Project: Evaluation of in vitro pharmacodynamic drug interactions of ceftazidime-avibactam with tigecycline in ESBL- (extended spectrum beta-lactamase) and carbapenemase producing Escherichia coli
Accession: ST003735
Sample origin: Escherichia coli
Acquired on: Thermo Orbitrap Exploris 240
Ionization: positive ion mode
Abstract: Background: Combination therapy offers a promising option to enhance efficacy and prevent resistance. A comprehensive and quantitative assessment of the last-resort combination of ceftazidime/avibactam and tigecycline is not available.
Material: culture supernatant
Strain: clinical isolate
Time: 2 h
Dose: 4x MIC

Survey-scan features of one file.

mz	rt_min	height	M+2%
320.1966	6.50	7.9e6	-
456.2449	6.50	1.7e6	-
415.2550	6.50	8.3e5	-
195.0875	6.52	1.9e6	-
376.1863	6.53	2.6e6	-
148.0967	6.53	1.9e6	-
521.2714	6.53	1.8e6	-
462.2320	6.53	1.1e6	-
313.1215	6.53	9.7e5	-
419.2499	6.53	9.6e5	-
387.2601	6.53	9.4e5	-
556.3334	6.53	8.3e5	-
416.1790	6.55	1.3e6	-
199.1076	6.55	9.6e5	-
432.1531	6.55	9.4e5	-
598.3183	6.55	8.2e5	-
301.1756	6.55	7.9e5	-
478.2058	6.55	7.8e5	-
608.3282	6.55	6.2e5	-
545.3285	6.55	5.9e5	-
331.1973	6.56	4.3e6	-
412.1825	6.56	2.4e6	-
455.2497	6.56	1.4e6	-
214.1549	6.56	1.1e6	-
369.1534	6.56	9.9e5	-
175.1076	6.56	8.1e5	-
353.1791	6.58	1.2e6	-
500.3076	6.58	6.3e5	-
448.2763	6.59	1.9e6	-
245.1607	6.59	1.9e6	-
529.2613	6.59	9.8e5	-
529.2974	6.61	3.5e6	-
118.0679	6.61	8.0e5	-
433.2655	6.61	6.7e5	-
286.1759	6.62	8.0e6	-
421.2655	6.62	3.7e6	-
119.0831	6.62	1.8e6	-
435.2809	6.62	1.2e6	-
403.2549	6.62	1.2e6	-
83.0490	6.62	1.2e6	-
324.1317	6.62	1.0e6	-
319.2054	6.62	9.3e5	-
607.3657	6.62	8.4e5	-
619.3654	6.62	7.2e5	-
629.3477	6.62	6.4e5	-
454.3021	6.62	6.1e5	-
460.2762	6.62	6.0e5	-
326.1684	6.64	4.4e6	-
342.1423	6.64	3.6e6	-
518.3180	6.64	1.6e6	-
477.2916	6.64	7.9e5	-
377.2394	6.64	6.1e5	-
401.2030	6.64	6.0e5	-
308.1578	6.66	1.8e6	-
338.1685	6.66	1.7e6	-
380.1790	6.66	1.5e6	-
245.1495	6.66	1.5e6	-
661.3761	6.66	1.3e6	-
241.1546	6.66	1.1e6	-
354.1424	6.66	1.1e6	-
245.1243	6.66	1.1e6	-
516.3025	6.66	1.0e6	-
396.1530	6.66	8.8e5	-
381.1534	6.66	8.2e5	-
73.0777	6.66	8.2e5	-
643.3650	6.66	6.6e5	-
315.1813	6.66	6.5e5	-
675.3914	6.66	6.4e5	-
228.4190	6.66	6.3e5	-
123.1029	6.67	4.8e6	-
76.0941	6.67	3.1e6	-
156.0766	6.67	1.5e6	-
313.1326	6.67	1.1e6	-
405.2241	6.67	6.3e5	-
130.0861	6.69	8.6e6	-
475.2219	6.69	1.0e6	-
84.0806	6.69	7.4e5	-
318.2021	6.70	6.5e6	-
300.2028	6.70	5.0e6	-
553.3339	6.70	3.0e6	-
429.2706	6.70	1.8e6	-
383.2400	6.70	1.7e6	-
178.0861	6.70	1.7e6	-
683.3712	6.70	8.3e5	-
118.0801	6.70	8.3e5	-
316.1975	6.70	6.7e5	-
340.1841	6.70	6.2e5	-
310.1760	6.70	6.0e5	-
198.1236	6.72	6.2e6	-
344.1450	6.72	4.8e6	-
181.0971	6.72	1.7e6	-
366.1269	6.72	1.6e6	-
312.1665	6.72	1.2e6	-
600.3341	6.72	1.2e6	-
459.2083	6.73	3.2e6	-
305.1130	6.73	2.0e6	-
483.1694	6.73	9.8e5	-
484.2873	6.75	3.8e6	-
443.2133	6.75	6.5e5	-
292.1653	6.79	5.8e6	-
